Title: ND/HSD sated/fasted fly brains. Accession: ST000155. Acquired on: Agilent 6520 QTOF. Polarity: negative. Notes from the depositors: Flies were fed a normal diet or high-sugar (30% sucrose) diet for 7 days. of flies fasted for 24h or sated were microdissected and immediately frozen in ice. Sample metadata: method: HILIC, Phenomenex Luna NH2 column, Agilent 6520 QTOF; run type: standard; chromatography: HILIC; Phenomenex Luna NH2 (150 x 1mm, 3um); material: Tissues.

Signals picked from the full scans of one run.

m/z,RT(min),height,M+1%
378.990,21.80,3.1e3,19
226.942,21.82,2.5e3,-
134.037,21.82,1.6e3,-
301.013,21.83,1.9e3,-
418.918,21.83,1.5e3,-
691.974,21.85,1.4e3,-
340.938,21.95,1.9e3,-
262.962,21.97,2.8e3,-
186.975,21.97,1.4e3,-
184.986,21.98,9.4e3,-
288.910,22.07,2.7e3,-
312.898,22.20,1.9e3,-
227.946,22.25,2.5e3,-
401.911,22.25,2.4e3,-
149.968,22.25,1.3e3,-
244.952,22.27,6.0e3,-
166.975,22.27,5.5e3,-
156.940,22.27,4.8e3,-
226.943,22.27,4.0e3,-
245.955,22.27,3.8e3,-
167.979,22.27,3.7e3,-
400.906,22.27,3.6e3,-
401.908,22.27,2.4e3,-
148.963,22.27,2.1e3,-
478.883,22.27,2.0e3,-
479.887,22.27,1.5e3,-
78.960,22.28,3.2e3,-
322.930,22.30,5.5e3,-
323.932,22.30,4.2e3,-
192.904,22.41,1.7e3,-
364.890,22.46,2.1e3,26
366.889,22.51,1.4e3,-
194.938,22.55,1.3e3,-
186.976,22.66,1.3e3,-
196.905,22.68,1.4e3,-
398.863,22.80,1.9e3,19
503.999,22.81,6.6e3,25
463.977,22.81,2.5e3,27
343.996,22.81,1.7e3,-
581.976,22.81,1.6e3,-
426.022,22.83,4.5e4,13
194.906,22.83,1.7e3,-
197.039,22.88,2.0e3,-
414.870,22.95,1.8e3,-
338.989,23.21,9.2e3,8
376.945,23.21,1.4e3,-
345.009,23.23,4.0e3,-
398.955,23.23,1.6e3,-
234.921,23.30,4.0e3,-
311.900,23.35,1.8e3,-
996.011,23.35,1.5e3,30
366.887,23.48,1.3e3,-
288.910,23.50,3.2e3,-
192.904,23.60,2.1e3,-
521.983,23.61,1.4e3,-
194.905,23.85,1.5e3,-
776.107,23.91,1.7e3,-
594.776,23.91,1.6e3,52
534.809,23.93,4.6e3,-
387.552,23.93,3.7e3,27
479.969,23.93,1.5e3,-
312.898,23.95,2.9e3,-
338.897,23.95,2.5e3,-
552.814,23.95,1.7e3,-
442.017,23.96,2.5e4,14
414.549,23.96,1.5e3,-
474.842,23.98,9.2e3,39
519.993,23.98,3.8e3,-
414.871,23.98,2.7e3,34
291.084,23.98,2.5e3,-
511.517,23.98,2.5e3,51
422.534,23.98,2.3e3,45
850.073,23.98,1.6e3,37
479.974,23.98,1.6e3,-
536.807,23.98,1.4e3,-
529.525,23.98,1.4e3,54
597.965,23.98,1.3e3,-
403.557,24.00,4.2e4,34
808.118,24.00,3.0e4,29
396.865,24.00,9.8e3,33
433.540,24.00,3.7e3,35
395.869,24.00,2.8e3,-
846.073,24.00,2.7e3,31
473.845,24.00,2.3e3,-
832.067,24.00,2.1e3,-
337.899,24.01,2.9e3,-
413.824,24.01,1.5e3,-
456.832,24.03,3.1e3,40
830.097,24.03,2.0e3,30
134.048,24.03,1.5e3,-
476.840,24.05,3.1e3,-
472.528,24.05,1.7e3,-
174.955,24.11,6.1e3,-
210.924,24.20,3.0e3,-
382.550,24.50,1.4e3,-
194.905,24.51,1.3e3,-
194.907,24.68,1.5e3,-
119.036,24.71,7.9e3,7
1041.040,24.71,2.2e3,21
414.867,24.85,2.0e3,-
354.856,24.86,1.6e3,-
275.019,24.95,1.4e3,-
432.831,24.96,1.2e3,-
258.922,24.98,3.5e3,24
214.914,25.00,2.1e3,-
431.835,25.00,1.3e3,-
491.798,25.03,1.2e3,-
414.865,25.08,1.9e3,-
311.904,25.08,1.9e3,-
414.873,25.15,2.2e3,-
413.827,25.15,1.5e3,-
353.858,25.25,1.5e3,-
311.903,25.26,1.8e3,-
192.903,25.30,1.8e3,-
156.947,25.31,3.7e3,-
413.831,25.35,1.3e3,-
312.898,25.48,2.6e3,-
210.924,25.56,3.1e3,-
1040.040,25.68,1.1e4,28
806.988,25.68,5.5e3,19
414.872,25.68,2.1e3,-
691.973,25.68,1.9e3,-
413.824,25.68,1.5e3,-
212.913,25.98,1.2e3,-
196.904,26.00,1.5e3,-
414.870,26.20,2.5e3,-
398.864,26.21,2.2e3,-
535.809,26.25,1.9e3,-
432.833,26.26,1.5e3,-
413.824,26.26,1.4e3,-
176.045,26.26,1.4e3,-
426.022,26.28,4.9e3,17
543.944,26.28,2.4e3,-
505.988,26.30,1.4e4,13
336.899,26.33,1.2e4,-
412.825,26.38,4.3e3,-
414.870,26.38,2.7e3,-
431.835,26.38,1.4e3,-
330.902,26.38,1.3e3,-
270.882,26.40,2.8e3,-
533.812,26.40,1.4e3,-
272.882,26.40,1.4e3,-
430.835,26.43,4.1e3,-
258.922,26.45,4.2e3,-
194.906,26.45,1.8e3,-
594.775,26.45,1.5e3,-
155.061,26.45,1.3e3,-
136.937,26.46,1.2e4,-
312.900,26.46,3.2e3,-
210.922,26.48,3.9e3,-
335.902,26.48,3.3e3,-
536.807,26.48,1.6e3,32
287.912,26.48,1.3e3,-
172.958,26.50,7.6e4,-
173.958,26.50,8.7e3,-
155.948,26.50,5.2e3,-
132.937,26.50,2.4e3,-
114.926,26.50,1.3e3,-
154.948,26.51,4.9e4,-
174.956,26.51,8.1e3,-
156.946,26.51,4.8e3,-
490.802,26.51,3.1e3,-
192.904,26.51,2.3e3,-
122.034,26.76,2.8e3,-
550.768,26.78,1.9e3,41
492.800,26.78,1.3e3,-
371.868,26.80,2.3e3,-
191.020,26.83,1.7e3,-
194.907,26.83,1.5e3,-
257.925,26.85,1.4e3,-
272.881,26.88,1.3e3,-
413.826,26.90,1.4e3,-
552.815,26.91,1.5e3,-
628.745,26.93,1.2e3,-
414.864,26.96,2.2e3,-
370.869,27.06,8.2e3,-
372.866,27.06,2.4e3,-
294.892,27.10,4.0e3,-
274.881,27.10,3.5e3,29
292.892,27.11,2.2e4,-
310.902,27.11,1.1e4,-
352.858,27.11,6.8e3,-
294.889,27.11,4.6e3,-
137.937,27.11,1.7e3,-
253.022,27.11,1.3e3,-
233.925,27.13,5.6e3,-
210.923,27.13,4.4e3,-
337.899,27.13,3.4e3,-
225.012,27.16,9.3e3,26
214.915,27.16,2.4e3,-
414.870,27.16,2.2e3,42
225.511,27.18,1.9e3,-
354.856,27.18,1.8e3,30
226.011,27.18,1.4e3,-
234.922,27.20,4.8e3,-
293.892,27.21,4.8e3,-
353.858,27.21,1.9e3,-
232.925,27.23,3.2e4,-
137.938,27.23,1.6e3,-
314.025,27.25,1.5e3,-
138.936,27.25,1.3e3,-
235.183,27.30,2.0e3,-
196.905,27.38,1.8e3,-
270.882,27.40,2.3e3,-
194.906,27.40,1.3e3,-
281.250,27.41,2.3e3,28
323.023,27.45,1.4e3,38
215.014,27.46,2.0e3,32
398.860,27.46,1.5e3,-
210.927,27.48,4.4e3,-
176.044,27.48,1.7e3,-
235.180,27.51,1.6e3,-
293.177,27.51,1.5e3,-
270.885,27.53,2.2e3,-
293.179,27.53,1.5e3,-
248.973,27.56,1.2e4,4
255.234,27.58,6.6e3,22
311.902,27.60,2.5e3,-
366.887,27.61,2.3e3,-
192.904,27.61,1.8e3,-
186.974,27.61,1.8e3,-
442.867,27.61,1.5e3,-
364.889,27.63,4.4e3,-
283.265,27.63,3.1e3,19
414.866,27.63,1.5e3,-
456.832,27.76,1.6e3,-
287.912,27.78,2.3e3,-
414.868,27.90,1.6e3,-
414.871,28.03,1.5e3,-
285.051,28.08,1.3e3,-
194.906,28.11,1.5e3,-
215.012,28.16,1.3e3,-
270.884,28.20,1.7e3,-
196.903,28.20,1.4e3,-
194.909,28.23,1.5e3,-
338.896,28.48,1.4e3,-
194.905,28.53,1.4e3,-
285.048,28.55,1.5e3,-
270.881,28.61,1.9e3,-
150.936,28.68,1.3e3,-
176.046,28.81,2.2e3,-
285.099,28.81,1.5e3,-
414.871,28.81,1.4e3,-
395.867,28.81,1.4e3,-
194.909,28.81,1.3e3,-
270.884,28.83,1.7e3,-
283.266,29.05,1.3e3,-
194.910,29.11,1.4e3,-
270.883,29.11,1.4e3,-
283.265,29.20,1.4e3,-
234.923,29.23,2.6e3,-
294.891,29.30,1.6e3,-
285.049,29.45,1.4e3,-
192.904,29.55,1.7e3,-
270.882,29.58,2.1e3,-
294.889,29.61,1.7e3,-
287.911,29.61,1.6e3,-
192.902,29.66,1.3e3,-
338.896,29.68,1.2e3,-
285.045,29.71,1.6e3,-
475.841,29.81,1.7e3,-
157.123,29.88,2.0e3,-
234.922,29.91,2.6e3,-
177.042,29.95,1.2e3,-
294.890,30.03,1.4e3,-
397.865,30.18,1.4e3,-
270.883,30.25,1.6e3,-
285.099,30.41,2.0e3,-
208.069,30.45,1.4e3,-
165.019,30.46,1.3e3,-
312.903,30.55,1.3e3,-
270.882,30.65,1.5e3,-
294.889,30.76,1.5e3,-
194.906,30.76,1.3e3,-
253.020,30.80,1.3e3,-
270.881,30.81,1.5e3,-
287.912,30.85,1.2e3,-
270.884,30.91,1.7e3,-
208.071,30.98,1.8e3,-
435.084,30.98,1.3e3,-
177.041,31.01,1.3e3,-
235.181,31.43,1.3e3,-
285.045,31.50,1.7e3,-
194.906,31.63,1.4e3,-
285.100,31.71,2.0e3,-
193.054,31.71,1.3e3,-
249.026,31.71,1.3e3,-
177.041,31.93,1.4e3,-
270.881,31.95,1.5e3,-
249.022,31.98,1.6e3,-
285.047,32.10,1.6e3,-
270.884,32.26,1.3e3,-
435.083,32.46,1.6e3,26
233.921,32.60,2.6e3,-
249.026,32.60,1.7e3,-
270.884,32.61,1.5e3,-
270.881,32.63,1.5e3,-
214.912,32.63,1.3e3,-
412.825,32.65,1.2e3,-
121.031,32.75,1.3e3,-
177.042,32.78,1.6e3,-
194.905,32.78,1.3e3,-
258.921,32.81,1.8e3,-
335.901,32.88,1.3e3,-
248.972,33.13,4.7e3,-
150.936,33.15,1.3e3,-
352.857,33.16,2.0e3,21
120.038,33.16,1.2e3,-
208.071,33.18,2.2e3,-
248.974,33.20,5.1e3,-
285.099,33.21,2.3e3,20
120.037,33.23,1.3e3,-
364.889,33.25,2.1e3,-
270.882,33.26,2.0e3,-
247.042,33.28,2.5e3,-
157.123,33.31,2.5e3,19
193.054,33.31,1.8e3,-
258.921,33.33,2.0e3,25
156.947,33.33,1.4e3,-
192.903,33.36,1.6e3,-
156.945,33.50,1.8e3,-
208.070,34.06,1.9e3,-
177.041,34.08,1.5e3,-
210.926,34.13,3.4e3,-
193.055,34.26,1.3e3,-
249.027,34.30,1.4e3,-
156.947,34.40,1.4e3,-
285.047,34.50,1.5e3,-
258.921,34.50,1.3e3,-
249.024,34.51,1.4e3,-
285.099,34.53,2.2e3,-
396.864,34.53,1.7e3,-
249.026,34.70,1.5e3,-
210.928,34.78,2.7e3,-
193.055,34.88,1.3e3,-
210.924,35.01,2.8e3,-
370.866,35.05,1.4e3,-
234.921,35.05,1.3e3,-
210.927,35.10,3.1e3,-
156.946,35.10,1.3e3,-
208.071,35.18,2.0e3,-
258.920,35.18,1.5e3,-
234.923,35.25,1.9e3,-
247.042,35.33,1.8e3,-
370.868,35.58,1.8e3,-
249.027,35.60,1.6e3,-
193.053,35.60,1.5e3,-
210.926,35.70,3.6e3,-
156.946,35.73,1.4e3,-
258.921,35.76,1.3e3,-
208.071,35.85,2.3e3,-
193.053,36.06,1.4e3,-
270.882,36.35,1.9e3,-
249.025,36.35,1.9e3,-
193.052,36.35,1.3e3,-
156.946,36.43,1.3e3,-
249.023,36.48,1.5e3,-
193.055,36.65,1.5e3,-
